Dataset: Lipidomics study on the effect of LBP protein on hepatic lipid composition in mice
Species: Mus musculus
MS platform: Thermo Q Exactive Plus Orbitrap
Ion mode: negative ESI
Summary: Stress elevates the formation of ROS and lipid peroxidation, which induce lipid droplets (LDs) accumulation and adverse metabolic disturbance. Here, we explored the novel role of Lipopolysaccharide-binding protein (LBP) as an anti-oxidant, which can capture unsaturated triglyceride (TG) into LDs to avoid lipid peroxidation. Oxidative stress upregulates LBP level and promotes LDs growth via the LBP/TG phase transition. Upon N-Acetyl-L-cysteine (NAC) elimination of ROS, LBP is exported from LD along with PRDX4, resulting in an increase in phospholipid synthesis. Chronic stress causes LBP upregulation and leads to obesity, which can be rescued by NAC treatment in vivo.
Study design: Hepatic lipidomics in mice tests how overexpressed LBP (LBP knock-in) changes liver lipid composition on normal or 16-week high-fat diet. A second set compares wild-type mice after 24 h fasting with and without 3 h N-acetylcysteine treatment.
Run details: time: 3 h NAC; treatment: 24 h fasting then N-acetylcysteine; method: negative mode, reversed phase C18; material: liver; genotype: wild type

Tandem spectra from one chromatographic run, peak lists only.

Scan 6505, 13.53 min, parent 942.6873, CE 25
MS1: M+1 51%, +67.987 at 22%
(112.9846,1.000); (301.2316,0.035); (828.6959,0.104); (850.6760,0.106)

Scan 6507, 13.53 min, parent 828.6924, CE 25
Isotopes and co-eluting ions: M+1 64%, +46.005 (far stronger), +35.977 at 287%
(87.0075,0.033); (89.0232,0.408); (92.0764,0.033); (101.0233,0.416); (113.0234,0.185); (119.0340,0.206); (131.0340,0.038); (143.0342,0.069); (149.0444,0.029); (161.0449,0.072); (179.0556,0.133); (279.2314,0.060); (280.2351,0.032); (282.2804,0.057); (301.1938,0.025); (301.2363,0.048); (337.3464,0.068); (383.3526,0.045); (648.6305,0.628); (666.6420,0.167); (768.5552,0.038); (828.6942,1.000)

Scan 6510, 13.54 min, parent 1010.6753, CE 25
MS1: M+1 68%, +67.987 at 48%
(112.9846,1.000); (168.0527,0.036); (180.9723,0.122); (281.2482,0.157); (282.2521,0.057); (301.2091,0.089); (327.2337,0.036); (814.6765,0.034); (828.6932,0.057); (909.8953,0.038)

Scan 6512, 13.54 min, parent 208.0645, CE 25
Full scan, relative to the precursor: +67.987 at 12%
(138.1359,0.020); (151.0944,0.018); (164.1072,0.049); (208.0642,1.000)

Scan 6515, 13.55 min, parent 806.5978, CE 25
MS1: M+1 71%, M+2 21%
(100.9324,0.078); (115.9197,1.000); (116.9270,0.032); (158.9747,0.752); (255.2329,0.046); (628.5256,0.035)

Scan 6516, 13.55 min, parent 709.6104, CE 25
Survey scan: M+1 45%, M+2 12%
(95.2428,0.454); (95.3111,0.424); (102.8129,0.350); (208.5635,0.365); (301.2296,1.000); (308.9996,0.376); (637.1666,0.398)

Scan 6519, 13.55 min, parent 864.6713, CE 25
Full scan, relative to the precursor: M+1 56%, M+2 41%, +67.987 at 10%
(89.0237,0.143); (101.0237,0.137); (135.1502,0.040); (155.8029,0.041); (238.0196,0.044); (259.8069,0.046); (270.7465,0.042); (284.0253,0.044); (301.2039,0.049); (301.2360,0.076); (474.8167,0.043); (648.6292,0.297); (804.6993,0.106); (814.6873,0.306); (828.6953,1.000); (860.3295,0.049); (864.6738,0.544)

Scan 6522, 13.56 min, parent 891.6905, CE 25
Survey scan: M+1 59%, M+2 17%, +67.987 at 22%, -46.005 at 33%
(144.9025,0.311); (158.0329,0.272); (158.8437,0.269); (301.2173,1.000); (493.5582,0.335)

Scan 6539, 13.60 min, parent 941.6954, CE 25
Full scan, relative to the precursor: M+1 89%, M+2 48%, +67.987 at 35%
(112.9846,1.000); (153.1148,0.034); (228.9338,0.032); (301.2214,0.112); (462.3943,0.032); (813.6825,0.193); (917.8834,0.033)

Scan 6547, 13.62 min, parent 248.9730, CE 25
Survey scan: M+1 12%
(112.9845,0.056); (154.9734,0.013); (248.9728,1.000)

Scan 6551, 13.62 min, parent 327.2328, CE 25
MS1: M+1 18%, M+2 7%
(75.0077,0.535); (130.9819,0.320); (146.9011,0.352); (156.0704,0.293); (195.0826,0.295); (281.2491,0.384); (283.2442,1.000); (301.2033,0.855); (301.2432,0.694)

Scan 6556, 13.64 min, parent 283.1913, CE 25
(215.0087,0.100); (221.1910,0.107); (239.2009,0.108); (265.1811,0.200); (283.1940,1.000)

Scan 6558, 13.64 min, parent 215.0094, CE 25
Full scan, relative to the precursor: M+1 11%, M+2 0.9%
(214.9601,0.008); (215.0093,1.000); (215.0481,0.006); (215.0576,0.006); (215.1278,0.007)

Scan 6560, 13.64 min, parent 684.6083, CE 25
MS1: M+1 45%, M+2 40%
(87.6538,0.355); (87.8486,0.310); (94.3718,0.370); (109.6049,0.275); (251.3210,0.310); (301.2299,1.000); (684.6035,0.659)

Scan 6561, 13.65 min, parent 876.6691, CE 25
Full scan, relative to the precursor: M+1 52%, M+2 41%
(89.0237,0.164); (95.0104,0.093); (101.0237,0.156); (144.8976,0.085); (234.9752,0.091); (255.2328,0.111); (264.9983,0.087); (301.1971,0.145); (301.2393,0.239); (446.2794,0.090); (600.3889,0.090); (660.6324,0.358); (739.4332,0.087); (816.6996,0.528); (830.6949,0.242); (840.6948,1.000); (876.6788,0.497)

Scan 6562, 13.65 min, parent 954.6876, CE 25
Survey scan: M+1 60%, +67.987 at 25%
(90.1066,0.036); (112.9846,1.000); (126.9294,0.033); (135.1772,0.033); (230.0103,0.058); (230.0366,0.040); (432.1608,0.041); (665.1381,0.045); (840.6909,0.123); (862.6737,0.107)

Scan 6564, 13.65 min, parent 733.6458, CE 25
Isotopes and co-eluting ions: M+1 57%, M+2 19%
(82.0434,0.225); (83.0237,0.268); (84.0078,1.000); (137.9566,0.224); (144.8937,0.206); (272.0042,0.195); (301.2238,0.529); (331.1247,0.228); (603.8876,0.273); (648.6312,0.528)

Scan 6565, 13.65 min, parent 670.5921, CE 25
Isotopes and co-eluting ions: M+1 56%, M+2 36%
(98.5087,0.309); (104.3618,0.417); (126.2170,0.333); (234.6499,0.331); (301.2256,1.000); (431.3777,0.357); (624.6198,0.803)

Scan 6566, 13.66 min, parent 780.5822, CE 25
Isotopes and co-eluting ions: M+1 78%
(108.9432,0.128); (112.9845,0.484); (115.9196,1.000); (144.9103,0.140); (158.9745,0.842); (196.9692,0.152); (301.2092,0.336)

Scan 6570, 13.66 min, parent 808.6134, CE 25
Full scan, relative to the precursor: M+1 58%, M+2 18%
(99.9247,0.032); (100.9326,0.096); (115.9197,1.000); (158.9746,0.809)

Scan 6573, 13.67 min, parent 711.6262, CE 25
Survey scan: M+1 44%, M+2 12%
(100.0286,0.372); (176.7908,0.435); (263.2544,0.496); (288.7488,0.390); (301.2100,1.000); (522.6330,0.396); (665.6246,0.654); (684.1712,0.466)

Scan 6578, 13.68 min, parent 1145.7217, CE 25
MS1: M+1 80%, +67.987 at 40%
(112.9849,0.159); (144.9098,0.089); (231.2889,0.107); (255.2334,0.150); (279.2335,0.757); (281.2490,0.689); (493.3732,0.086); (914.1129,0.084); (1009.7484,1.000)

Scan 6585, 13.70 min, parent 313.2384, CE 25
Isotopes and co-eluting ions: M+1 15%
(75.0076,1.000); (110.9420,0.062); (255.2322,0.286); (269.2140,0.145); (301.2314,0.154); (313.2384,0.632)

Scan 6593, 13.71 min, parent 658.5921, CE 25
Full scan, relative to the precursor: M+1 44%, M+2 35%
(78.9199,0.361); (139.1383,0.341); (213.1283,0.413); (228.7892,0.390); (301.2291,1.000); (480.2960,0.530)

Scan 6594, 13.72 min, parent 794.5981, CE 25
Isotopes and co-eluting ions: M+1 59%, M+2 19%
(100.9325,0.074); (115.9196,1.000); (132.9221,0.036); (158.9745,0.805)

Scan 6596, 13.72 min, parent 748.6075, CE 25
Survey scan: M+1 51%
(112.9845,1.000); (301.2090,0.050)

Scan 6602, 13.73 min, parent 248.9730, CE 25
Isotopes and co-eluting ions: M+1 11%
(112.9847,0.049); (154.9726,0.008); (248.9731,1.000)

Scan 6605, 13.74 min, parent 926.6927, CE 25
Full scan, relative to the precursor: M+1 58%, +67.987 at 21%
(112.9847,1.000); (115.9197,0.042); (301.2287,0.101)

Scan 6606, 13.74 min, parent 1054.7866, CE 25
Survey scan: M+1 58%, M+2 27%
(229.1996,0.044); (277.1660,0.049); (281.2481,0.327); (283.2423,0.195); (283.2708,0.077); (285.2603,0.071); (301.2029,0.099); (301.2425,0.104); (327.2332,0.652); (329.2485,0.206); (410.1499,0.054); (718.4722,0.053); (744.5544,0.116); (1054.7864,1.000)

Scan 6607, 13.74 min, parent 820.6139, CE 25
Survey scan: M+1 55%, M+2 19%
(100.9324,0.087); (115.9198,1.000); (158.9748,0.683); (301.2325,0.053)
